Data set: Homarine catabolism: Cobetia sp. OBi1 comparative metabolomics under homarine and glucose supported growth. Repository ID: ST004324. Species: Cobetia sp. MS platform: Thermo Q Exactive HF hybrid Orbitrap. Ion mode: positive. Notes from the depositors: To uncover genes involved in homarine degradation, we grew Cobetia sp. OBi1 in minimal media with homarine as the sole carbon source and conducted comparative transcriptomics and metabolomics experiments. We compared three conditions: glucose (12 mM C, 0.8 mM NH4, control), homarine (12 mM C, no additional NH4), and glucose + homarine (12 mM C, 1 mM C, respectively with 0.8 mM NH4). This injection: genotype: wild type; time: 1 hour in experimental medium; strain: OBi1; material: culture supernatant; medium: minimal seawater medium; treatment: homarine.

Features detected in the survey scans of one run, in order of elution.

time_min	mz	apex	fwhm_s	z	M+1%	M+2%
2.18	340.259	7.7e4	8	-	-	-
2.18	145.076	5.7e4	7	-	-	-
2.18	190.180	4.9e4	4	-	-	-
2.18	91.042	4.7e4	25	-	-	-
2.18	150.092	4.1e4	4	-	-	-
2.21	131.061	1.4e5	6	-	-	-
2.21	200.107	1.1e5	7	-	-	-
2.21	215.045	9.8e4	10	-	-	-
2.21	129.103	8.4e4	8	-	-	-
2.21	161.071	8.2e4	9	-	-	-
2.21	401.125	6.4e4	9	-	-	-
2.23	349.122	2.0e5	7	-	-	-
2.23	128.107	1.9e5	12	-	-	-
2.23	178.087	1.5e5	9	-	-	-
2.23	169.086	1.4e5	8	-	-	-
2.23	200.092	1.2e5	5	-	-	-
2.23	285.229	1.0e5	5	-	-	-
2.23	260.150	1.0e5	6	-	-	-
2.23	129.066	8.0e4	6	-	-	-
2.23	105.070	8.0e4	6	-	-	-
2.23	433.036	7.8e4	5	-	-	-
2.23	146.118	7.3e4	10	-	-	-
2.23	215.139	7.1e4	7	-	-	-
2.23	254.118	7.1e4	6	-	-	-
2.23	193.098	7.1e4	11	-	-	-
2.23	264.123	7.0e4	9	-	-	-
2.23	189.055	6.6e4	7	-	-	-
2.23	136.100	6.5e4	8	-	-	-
2.23	114.055	6.3e4	7	-	-	-
2.23	229.119	5.1e4	9	-	-	-
2.23	138.066	4.4e4	66	-	-	-
2.24	200.128	2.1e5	5	-	-	-
2.24	194.081	2.1e5	4	-	-	-
2.24	216.123	2.1e5	4	-	-	-
2.24	127.087	2.0e5	5	-	-	-
2.24	182.082	2.0e5	5	-	-	-
2.24	456.148	1.9e5	4	-	-	-
2.24	100.113	1.9e5	224	-	-	-
2.24	196.097	1.9e5	5	-	-	-
2.24	187.051	1.9e5	7	-	-	-
2.24	123.081	1.8e5	7	-	-	-
2.24	226.144	1.7e5	7	-	-	-
2.24	212.128	1.7e5	11	-	-	-
2.24	439.122	1.7e5	5	-	-	-
2.24	189.066	1.6e5	5	-	-	-
2.24	142.087	1.6e5	11	-	-	-
2.24	180.066	1.5e5	5	-	-	-
2.24	242.176	1.5e5	4	-	-	-
2.24	164.071	1.5e5	5	-	-	-
2.24	230.139	1.4e5	8	-	-	-
2.24	171.102	1.4e5	5	-	-	-
2.24	223.108	1.4e5	3	-	-	-
2.24	99.045	1.4e5	6	-	-	-
2.24	360.249	1.4e5	4	-	-	-
2.24	139.087	1.4e5	5	-	-	-
2.24	210.113	1.3e5	5	-	-	-
2.24	244.155	1.3e5	6	-	-	-
2.24	245.198	1.3e5	4	-	-	-
2.24	182.118	1.3e5	32	-	-	-
2.24	224.129	1.3e5	7	-	-	-
2.24	304.176	1.2e5	5	-	-	-
2.24	242.045	1.2e5	5	-	-	-
2.24	120.056	1.1e5	5	-	-	-
2.24	238.108	1.1e5	5	-	-	-
2.24	106.066	1.1e5	6	-	-	-
2.24	228.123	1.1e5	5	-	-	-
2.24	228.160	1.1e5	6	-	-	-
2.24	260.186	1.1e5	5	-	-	-
2.24	240.123	1.1e5	4	-	-	-
2.24	241.155	1.1e5	13	-	-	-
2.24	290.139	1.1e5	4	-	-	-
2.24	244.101	1.1e5	4	-	-	-
2.24	169.102	1.0e5	4	-	-	-
2.24	220.097	1.0e5	5	-	-	-
2.24	276.181	1.0e5	5	-	-	-
2.24	227.139	9.7e4	5	-	-	-
2.24	225.124	9.7e4	5	-	-	-
2.24	292.154	9.6e4	3	-	-	-
2.24	252.123	9.6e4	6	-	-	-
2.24	208.097	9.4e4	32	-	-	-
2.24	103.087	9.3e4	11	-	-	-
2.24	231.171	9.3e4	5	-	-	-
2.24	346.175	9.0e4	7	-	-	-
2.24	181.097	9.0e4	9	-	-	-
2.24	245.150	8.6e4	6	-	-	-
2.24	298.165	8.6e4	5	-	-	-
2.24	171.056	8.4e4	14	-	-	-
2.24	183.113	8.4e4	7	-	-	-
2.24	206.082	8.4e4	10	-	-	-
2.24	109.065	8.3e4	7	-	-	-
2.24	242.139	8.2e4	11	-	-	-
2.24	121.102	8.1e4	4	-	-	-
2.24	134.060	8.0e4	12	-	-	-
2.24	281.150	7.9e4	5	-	-	-
2.24	105.045	7.9e4	57	-	-	-
2.24	93.070	7.6e4	6	-	-	-
2.24	167.082	7.5e4	7	-	-	-
2.24	224.165	7.3e4	8	-	-	-
2.24	226.108	7.2e4	6	-	-	-
2.24	290.208	7.1e4	4	-	-	-
2.24	134.091	7.0e4	9	-	-	-
2.24	254.139	7.0e4	6	-	-	-
2.24	120.081	6.8e4	10	-	-	-
2.24	84.081	6.6e4	13	-	-	-
2.24	224.092	6.6e4	5	-	-	-
2.24	218.082	6.6e4	5	-	-	-
2.24	81.071	6.3e4	7	-	-	-
2.24	111.081	6.2e4	7	-	-	-
2.24	128.071	6.0e4	34	-	-	-
2.24	262.144	5.8e4	7	-	-	-
2.24	127.076	5.5e4	4	-	-	-
2.24	241.060	5.5e4	15	-	-	-
2.24	213.124	5.5e4	9	-	-	-
2.24	387.109	5.5e4	5	-	-	-
2.24	238.144	5.1e4	6	-	-	-
2.24	141.091	4.7e4	11	-	-	-
2.24	153.066	4.4e4	9	-	-	-
2.24	176.071	4.4e4	5	-	-	-
2.24	84.045	4.0e4	24	-	-	-
2.26	192.096	2.1e5	4	-	-	-
2.26	107.086	2.0e5	5	-	-	-
2.26	125.096	1.9e5	5	-	-	-
2.26	315.192	1.9e5	4	-	-	-
2.26	246.182	1.8e5	4	-	-	-
2.26	186.124	1.8e5	4	-	-	-
2.26	216.066	1.7e5	5	-	-	-
2.26	91.055	1.7e5	14	-	-	-
2.26	101.072	1.6e5	31	-	-	-
2.26	217.118	1.5e5	3	-	-	-
2.26	197.129	1.3e5	5	-	-	-
2.26	247.167	1.3e5	5	-	-	-
2.26	150.055	1.3e5	5	-	-	-
2.26	217.155	1.3e5	4	-	-	-
2.26	135.081	1.3e5	4	-	-	-
2.26	186.092	1.2e5	4	-	-	-
2.26	230.248	1.1e5	82	-	-	-
2.26	436.048	1.1e5	8	1	36	-
2.26	192.123	1.0e5	5	-	-	-
2.26	179.082	8.4e4	3	-	-	-
2.26	170.082	8.3e4	5	-	-	-
2.26	213.066	8.2e4	5	-	-	-
2.26	282.134	8.0e4	6	-	-	-
2.26	206.139	7.7e4	6	-	-	-
2.26	313.178	7.5e4	5	-	-	-
2.26	82.066	7.1e4	15	-	-	-
2.26	169.097	7.0e4	7	-	-	-
2.26	218.175	6.8e4	5	-	-	-
2.26	278.139	5.6e4	7	-	-	-
2.26	236.129	5.6e4	5	-	-	-
2.26	156.991	4.0e4	38	-	-	-
2.27	98.072	1.9e5	7	-	-	-
2.27	111.067	1.6e5	60	-	-	-
2.27	173.129	1.3e5	6	-	-	-
2.27	253.128	1.0e5	4	-	-	-
2.27	163.098	6.0e4	16	-	-	-
2.27	197.071	5.8e4	17	-	-	-
2.29	73.040	5.2e4	50	-	-	-
2.30	116.071	8.4e4	32	-	-	-
2.30	388.055	3.5e4	7	-	-	-
2.30	305.171	3.5e4	5	-	-	-
2.30	149.082	3.3e4	10	-	-	-
2.30	258.280	2.6e4	9	-	-	-
2.32	477.206	2.2e5	39	-	-	-
2.32	106.087	1.8e5	141	-	-	-
2.32	164.067	1.6e5	47	-	-	-
2.32	225.208	1.4e5	39	-	-	-
2.32	139.018	7.3e4	21	-	-	-
2.32	329.280	5.8e4	78	-	-	-
2.32	162.066	4.7e4	16	-	-	-
2.32	140.082	4.4e4	27	-	-	-
2.32	472.177	4.2e4	27	-	-	-
2.32	141.984	4.0e4	48	-	-	-
2.32	198.186	4.0e4	19	-	-	-
2.32	178.123	3.6e4	73	-	-	-
2.32	399.109	3.3e4	45	-	-	-
2.32	330.264	2.9e4	7	-	-	-
2.32	141.051	2.9e4	23	-	-	-
2.33	118.087	2.0e5	28	-	-	-
2.33	126.067	8.1e4	51	-	-	-
2.33	126.055	3.2e4	5	-	-	-
2.33	286.118	2.3e4	7	-	-	-
2.35	123.041	2.1e5	35	1	16	-
2.35	126.078	3.6e4	7	-	-	-
2.35	329.150	3.2e4	20	-	-	-
2.35	165.991	2.7e4	12	-	-	-
2.35	213.160	2.6e4	5	-	-	-
2.35	108.058	2.6e4	12	-	-	-
2.36	450.194	7.9e4	33	-	-	-
2.36	286.160	3.4e4	5	-	-	-
2.36	197.093	3.2e4	12	-	-	-
2.38	89.108	1.5e5	109	-	-	-
2.38	499.188	1.4e5	31	-	-	-
2.38	89.072	1.4e5	5	-	-	-
2.38	141.066	3.3e4	21	-	-	-
2.38	226.211	2.3e4	6	-	-	-
2.39	234.078	1.7e5	171	-	-	-
2.39	172.116	7.9e4	65	-	-	-
2.39	302.115	7.6e4	25	-	-	-
2.39	240.104	7.3e4	6	-	-	-
2.39	145.097	5.9e4	26	-	-	-
